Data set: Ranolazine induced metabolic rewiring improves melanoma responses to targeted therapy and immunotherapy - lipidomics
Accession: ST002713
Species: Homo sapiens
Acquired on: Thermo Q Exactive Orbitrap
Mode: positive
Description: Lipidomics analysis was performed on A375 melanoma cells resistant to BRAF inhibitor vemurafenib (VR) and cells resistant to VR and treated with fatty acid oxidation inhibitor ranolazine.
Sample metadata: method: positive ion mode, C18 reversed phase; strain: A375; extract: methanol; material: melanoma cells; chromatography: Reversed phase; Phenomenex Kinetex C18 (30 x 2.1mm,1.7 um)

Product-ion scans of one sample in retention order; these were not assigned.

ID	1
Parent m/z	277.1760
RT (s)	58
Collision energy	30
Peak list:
(100.0763, 39)  (130.0866, 45)  (174.1125, 78)  (277.1757, 100)
END

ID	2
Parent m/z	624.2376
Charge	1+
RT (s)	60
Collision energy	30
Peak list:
(92.1009, 80)  (92.1227, 61)  (147.0738, 88)  (190.7764, 73)  (225.0436, 100)
(236.2304, 66)  (239.0934, 69)  (300.0792, 64)  (329.7468, 73)  (549.8923, 77)
(550.4488, 82)
END

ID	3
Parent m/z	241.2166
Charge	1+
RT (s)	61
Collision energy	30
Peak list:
(92.1018, 11)  (98.9761, 100)  (109.1015, 12)  (116.9863, 48)  (116.9942, 12)
(158.0125, 14)  (170.9674, 11)
END

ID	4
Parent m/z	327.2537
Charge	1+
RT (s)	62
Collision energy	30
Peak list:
(50.9932, 32)  (81.0705, 49)  (92.1047, 49)  (95.0860, 61)  (98.9851, 100)
(134.9361, 52)  (144.0787, 40)  (194.9740, 44)  (215.1880, 49)  (275.2555, 43)
(304.8932, 45)  (327.2508, 55)
END

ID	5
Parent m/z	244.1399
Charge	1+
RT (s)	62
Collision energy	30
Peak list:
(101.0090, 36)  (119.0194, 100)  (137.0300, 18)  (142.0351, 56)  (161.0656, 91)
(179.0770, 32)  (180.9438, 17)
END

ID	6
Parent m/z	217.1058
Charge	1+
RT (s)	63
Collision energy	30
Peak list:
(60.9754, 6)  (73.0703, 6)  (111.0446, 19)  (111.0526, 6)  (155.0706, 29)
(173.0817, 34)  (217.1055, 100)
END

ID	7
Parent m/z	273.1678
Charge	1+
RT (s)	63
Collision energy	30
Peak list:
(50.6115, 18)  (64.3475, 21)  (92.1042, 29)  (108.4305, 21)  (113.7648, 21)
(122.2373, 19)  (129.7887, 20)  (273.1674, 100)
END

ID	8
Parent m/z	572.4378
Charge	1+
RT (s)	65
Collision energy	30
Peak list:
(89.0605, 81)  (92.1043, 100)  (127.0255, 49)  (249.9117, 46)  (350.7511, 49)
(415.5106, 46)
END

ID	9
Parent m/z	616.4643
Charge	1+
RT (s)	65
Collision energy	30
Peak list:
(65.9587, 59)  (90.9015, 51)  (92.1042, 100)  (102.9921, 57)  (106.9766, 62)
(604.9293, 82)
END

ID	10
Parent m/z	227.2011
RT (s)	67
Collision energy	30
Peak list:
(57.0607, 35)  (84.0816, 87)  (92.1033, 46)  (95.0860, 89)  (109.1016, 77)
(121.1012, 67)  (123.0808, 100)  (127.1244, 41)  (137.0003, 41)  (144.0325, 45)
END

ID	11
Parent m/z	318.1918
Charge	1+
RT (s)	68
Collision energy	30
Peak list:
(50.1599, 53)  (54.4488, 74)  (55.5453, 62)  (60.4519, 74)  (92.1010, 100)
(107.5119, 75)  (144.3903, 78)  (188.8973, 78)  (243.7738, 78)
END

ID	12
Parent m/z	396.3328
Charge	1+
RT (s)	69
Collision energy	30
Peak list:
(89.0602, 100)  (92.1041, 57)  (131.8924, 46)  (214.1665, 42)
END

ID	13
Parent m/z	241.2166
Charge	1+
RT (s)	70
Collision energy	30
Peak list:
(81.0707, 9)  (92.1026, 12)  (98.9761, 100)  (116.9864, 39)  (132.1532, 9)
(134.9965, 11)  (140.0023, 15)  (158.0129, 18)  (203.8482, 10)
END

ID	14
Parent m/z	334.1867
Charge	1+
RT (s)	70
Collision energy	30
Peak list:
(69.9499, 71)  (76.0364, 68)  (92.1019, 100)  (185.9996, 83)  (314.8256, 80)
END

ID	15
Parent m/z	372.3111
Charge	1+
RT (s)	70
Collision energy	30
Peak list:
(67.9503, 34)  (68.0256, 36)  (85.0293, 100)  (92.1019, 50)  (166.0190, 38)
(372.3088, 60)
END

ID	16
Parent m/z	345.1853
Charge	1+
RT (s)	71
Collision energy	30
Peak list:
(59.0613, 33)  (92.1009, 26)  (92.1063, 18)  (131.0861, 100)
END

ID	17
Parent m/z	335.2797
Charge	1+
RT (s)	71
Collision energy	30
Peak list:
(50.5115, 45)  (51.2370, 44)  (53.1391, 45)  (53.1708, 51)  (59.1354, 50)
(59.5815, 53)  (78.4331, 74)  (89.0609, 84)  (90.3687, 55)  (92.1016, 100)
(96.6024, 66)  (295.1215, 67)
END

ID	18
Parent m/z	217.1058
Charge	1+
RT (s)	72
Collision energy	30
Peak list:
(111.0443, 21)  (155.0703, 30)  (173.0813, 22)  (217.1051, 100)
END

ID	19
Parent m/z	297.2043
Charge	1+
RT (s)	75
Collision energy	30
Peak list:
(92.1011, 100)  (92.1057, 70)  (95.0857, 68)  (109.1016, 65)  (117.8526, 51)
(133.1098, 60)  (153.8108, 56)  (179.1043, 55)  (187.0494, 48)  (197.0862, 64)
(273.8083, 76)
END

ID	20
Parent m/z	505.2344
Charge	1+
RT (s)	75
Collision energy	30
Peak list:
(59.0613, 100)  (73.6624, 17)  (134.3350, 18)  (154.6916, 20)  (180.4890, 20)
END

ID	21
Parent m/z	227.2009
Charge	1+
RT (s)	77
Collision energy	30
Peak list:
(72.9469, 62)  (84.0813, 75)  (92.1013, 74)  (92.1059, 65)  (95.0861, 64)
(109.0648, 60)  (109.1015, 77)  (121.1018, 100)  (123.0804, 99)  (144.0336, 67)
(167.9296, 56)  (194.9434, 63)  (216.1541, 56)  (227.2011, 98)
END

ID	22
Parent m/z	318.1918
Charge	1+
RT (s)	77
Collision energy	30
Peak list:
(85.0276, 73)  (92.1029, 100)  (118.8457, 99)  (131.9852, 89)  (166.0574, 79)
(244.7601, 96)
END

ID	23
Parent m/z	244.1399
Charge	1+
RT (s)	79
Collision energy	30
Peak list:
(64.0966, 17)  (70.0734, 13)  (80.0385, 15)  (101.0093, 28)  (119.0194, 100)
(136.9209, 16)  (137.0297, 31)  (142.0353, 38)  (154.9389, 15)  (160.0456, 16)
(161.0658, 56)  (179.0770, 35)  (190.9088, 19)  (199.2104, 17)
END

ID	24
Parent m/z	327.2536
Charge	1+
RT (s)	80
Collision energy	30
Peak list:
(52.8653, 32)  (53.4951, 44)  (54.3113, 36)  (55.7472, 36)  (73.3969, 42)
(80.7821, 46)  (92.1033, 100)  (98.9846, 96)  (110.6084, 42)  (137.8039, 41)
END

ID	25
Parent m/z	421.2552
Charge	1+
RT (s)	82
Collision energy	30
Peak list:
(59.0613, 100)  (92.1023, 39)  (235.9685, 36)  (307.0108, 27)  (405.3348, 33)
END

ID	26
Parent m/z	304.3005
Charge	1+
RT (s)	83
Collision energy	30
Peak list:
(54.4562, 51)  (120.4450, 57)  (141.2920, 51)  (149.5110, 61)  (259.0030, 68)
(275.1216, 56)  (277.6434, 65)  (304.2998, 100)
END

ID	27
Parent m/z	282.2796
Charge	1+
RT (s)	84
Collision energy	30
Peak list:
(51.8327, 32)  (60.4410, 42)  (64.4988, 34)  (67.2692, 31)  (73.3850, 32)
(92.1026, 57)  (100.6486, 43)  (201.1004, 46)  (206.7373, 47)  (282.2789, 100)
END

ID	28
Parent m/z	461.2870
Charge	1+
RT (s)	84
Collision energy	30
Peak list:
(59.0612, 100)  (92.1015, 69)  (121.0398, 41)  (186.1212, 39)  (350.1407, 40)
END

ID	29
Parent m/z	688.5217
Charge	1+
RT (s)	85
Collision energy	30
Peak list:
(60.9095, 64)  (74.9726, 75)  (217.2074, 73)  (407.4134, 93)  (666.1368, 100)
END

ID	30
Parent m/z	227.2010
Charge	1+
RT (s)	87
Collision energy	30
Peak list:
(57.0708, 31)  (84.0816, 33)  (92.1048, 100)  (95.0861, 53)  (121.1014, 47)
(123.0807, 75)  (140.8790, 35)  (189.0886, 39)  (227.1998, 62)
END

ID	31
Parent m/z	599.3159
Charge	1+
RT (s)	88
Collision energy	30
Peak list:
(59.0613, 100)  (92.0998, 19)  (92.1047, 39)  (125.0444, 14)  (127.8930, 14)
(139.9282, 17)  (303.3712, 17)  (352.7076, 15)  (384.3545, 17)  (500.3367, 16)
END

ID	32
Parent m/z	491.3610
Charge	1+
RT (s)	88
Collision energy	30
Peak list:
(59.0614, 56)  (92.1021, 16)  (134.1434, 16)  (160.9022, 13)  (174.1489, 14)
(184.0730, 100)  (238.8189, 15)  (293.6902, 15)  (313.1349, 14)  (313.1745, 14)
END

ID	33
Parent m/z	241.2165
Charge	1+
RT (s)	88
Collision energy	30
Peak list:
(52.9485, 9)  (73.0962, 9)  (92.1005, 22)  (92.1053, 16)  (95.0859, 22)
(98.9761, 100)  (116.9863, 55)  (158.0126, 17)  (174.8329, 12)
END

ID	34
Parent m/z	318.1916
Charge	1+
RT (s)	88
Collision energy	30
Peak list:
(52.3910, 38)  (56.4116, 44)  (60.0454, 100)  (62.5036, 45)  (77.6334, 48)
(80.7085, 49)  (83.0858, 43)  (226.8104, 47)
END

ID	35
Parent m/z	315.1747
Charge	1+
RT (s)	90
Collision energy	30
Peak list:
(91.0548, 25)  (92.1040, 9)  (117.0703, 100)  (224.9314, 3)
END

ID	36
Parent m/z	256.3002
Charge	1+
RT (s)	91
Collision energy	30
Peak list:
(53.0023, 5)  (92.1007, 6)  (92.1058, 7)  (256.2998, 100)
END

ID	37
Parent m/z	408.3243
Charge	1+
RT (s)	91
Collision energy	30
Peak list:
(86.0973, 70)  (124.9999, 61)  (184.0744, 30)  (329.2416, 22)  (408.3220, 100)
END

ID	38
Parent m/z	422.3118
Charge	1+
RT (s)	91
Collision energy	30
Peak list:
(92.1023, 100)  (122.8485, 51)  (271.9835, 54)  (276.8557, 65)  (285.2054, 90)
(299.2207, 95)  (414.7053, 60)
END

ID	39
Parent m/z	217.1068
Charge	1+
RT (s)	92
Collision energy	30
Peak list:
(111.0444, 18)  (136.8593, 6)  (155.0705, 32)  (173.0810, 24)  (217.1051, 100)
END

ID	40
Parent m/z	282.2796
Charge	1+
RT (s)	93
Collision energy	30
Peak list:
(56.0502, 8)  (69.0709, 13)  (92.1030, 20)  (95.0862, 7)  (97.1017, 8)
(103.9440, 8)  (161.8684, 9)  (252.2694, 11)  (282.2782, 100)
END

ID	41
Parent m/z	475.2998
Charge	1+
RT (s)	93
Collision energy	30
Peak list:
(59.0613, 100)  (82.9210, 15)  (92.1019, 18)  (200.0160, 19)  (278.3038, 24)
(307.1101, 23)  (363.1715, 84)
END

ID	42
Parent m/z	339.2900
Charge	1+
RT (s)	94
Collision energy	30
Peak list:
(75.8757, 53)  (92.1015, 100)  (181.1005, 58)  (220.2193, 60)  (235.7688, 56)
(242.2186, 62)  (248.8786, 67)  (339.2890, 58)
END

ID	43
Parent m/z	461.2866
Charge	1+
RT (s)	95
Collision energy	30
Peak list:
(50.5354, 14)  (59.0613, 100)  (59.6983, 14)  (113.1229, 19)  (117.6470, 19)
(118.9619, 17)
END

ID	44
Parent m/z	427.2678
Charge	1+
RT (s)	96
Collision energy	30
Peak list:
(53.6777, 35)  (59.0612, 100)  (92.1038, 44)  (122.2295, 34)  (127.5695, 32)
(169.0483, 37)  (173.7398, 31)
END

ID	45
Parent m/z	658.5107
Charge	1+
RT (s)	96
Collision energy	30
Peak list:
(56.9677, 39)  (63.9448, 36)  (86.0126, 42)  (86.1233, 50)  (89.0606, 78)
(92.1036, 100)  (123.9459, 47)  (517.3235, 64)  (655.1538, 50)
END

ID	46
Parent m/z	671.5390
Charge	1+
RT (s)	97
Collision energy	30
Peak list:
(59.0614, 100)  (59.0640, 14)  (61.9752, 8)  (66.8920, 7)  (92.1015, 21)
(142.1305, 9)  (269.7145, 9)  (510.1506, 10)  (598.9701, 11)
END

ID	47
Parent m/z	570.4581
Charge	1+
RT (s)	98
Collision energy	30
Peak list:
(59.0612, 49)  (89.0601, 100)  (92.1024, 51)  (113.1240, 35)  (133.0866, 88)
(138.8289, 36)  (362.9734, 39)  (454.0862, 36)
END

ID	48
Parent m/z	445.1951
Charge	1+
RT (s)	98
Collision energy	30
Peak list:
(59.0613, 100)  (74.0326, 11)  (142.9485, 62)  (233.1507, 15)  (300.0843, 11)
END

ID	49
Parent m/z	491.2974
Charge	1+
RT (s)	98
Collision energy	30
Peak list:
(59.0614, 100)  (125.8438, 18)  (132.1657, 20)  (278.0230, 21)  (331.8148, 21)
(334.9637, 22)
END

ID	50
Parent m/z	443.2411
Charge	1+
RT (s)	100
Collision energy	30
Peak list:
(53.3796, 15)  (58.2996, 14)  (58.4108, 15)  (59.0614, 100)  (59.2019, 15)
(59.3855, 14)  (65.9024, 14)  (70.1116, 20)  (89.0495, 16)  (90.7282, 16)
(91.2884, 19)  (126.6100, 18)  (243.5090, 20)
END

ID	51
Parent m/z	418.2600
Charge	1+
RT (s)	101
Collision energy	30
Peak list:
(53.9526, 39)  (59.0613, 58)  (64.9294, 40)  (70.8885, 44)  (105.9673, 43)
(135.0810, 83)  (149.8790, 52)  (184.0554, 43)  (191.1065, 100)  (209.1169, 68)
(210.7830, 49)  (286.9499, 46)
END

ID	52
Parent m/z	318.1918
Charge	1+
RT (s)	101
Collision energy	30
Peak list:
(50.0998, 72)  (54.0914, 81)  (55.1352, 81)  (79.6977, 100)  (117.7165, 95)
(235.6490, 87)
END

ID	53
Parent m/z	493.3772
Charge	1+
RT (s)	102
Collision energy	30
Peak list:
(59.0613, 41)  (63.0182, 9)  (178.0584, 12)  (184.0734, 100)  (184.1403, 12)
(285.7079, 12)
END

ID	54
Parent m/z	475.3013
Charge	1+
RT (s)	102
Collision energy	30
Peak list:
(59.0613, 100)  (81.9516, 12)  (92.1014, 20)  (145.1516, 15)  (290.2027, 18)
(363.1743, 17)
END

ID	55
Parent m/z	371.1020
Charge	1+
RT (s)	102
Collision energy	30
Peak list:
(56.9416, 37)  (59.0612, 100)  (66.0976, 41)  (73.0475, 75)  (79.1071, 42)
(91.0579, 87)  (215.1063, 42)  (285.0104, 85)
END

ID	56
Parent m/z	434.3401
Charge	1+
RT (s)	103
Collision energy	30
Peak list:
(57.0280, 25)  (86.0972, 68)  (88.1130, 50)  (92.1046, 49)  (125.0002, 85)
(130.0132, 34)  (148.9069, 32)  (184.0735, 53)  (350.9220, 46)  (356.7567, 32)
(434.3375, 100)
END

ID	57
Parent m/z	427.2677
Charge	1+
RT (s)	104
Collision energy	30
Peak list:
(59.0612, 100)  (92.1041, 54)  (169.0475, 95)  (180.9855, 45)  (303.7011, 45)
END

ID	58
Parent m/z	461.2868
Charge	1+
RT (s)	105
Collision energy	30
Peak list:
(56.9603, 12)  (59.0614, 100)  (83.0342, 15)  (90.9096, 14)  (169.8448, 15)
(177.1094, 15)  (286.2589, 14)  (337.7334, 17)  (437.0526, 16)
END

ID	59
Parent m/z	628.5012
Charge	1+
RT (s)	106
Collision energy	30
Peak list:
(78.8954, 44)  (89.0605, 100)  (92.1023, 78)  (246.1527, 43)
END

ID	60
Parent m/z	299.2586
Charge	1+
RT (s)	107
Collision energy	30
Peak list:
(57.0708, 49)  (61.0609, 36)  (71.0865, 49)  (92.1040, 52)  (95.0863, 100)
(109.1015, 53)  (115.8421, 40)  (159.8580, 38)  (251.1024, 55)  (299.2560, 76)
END
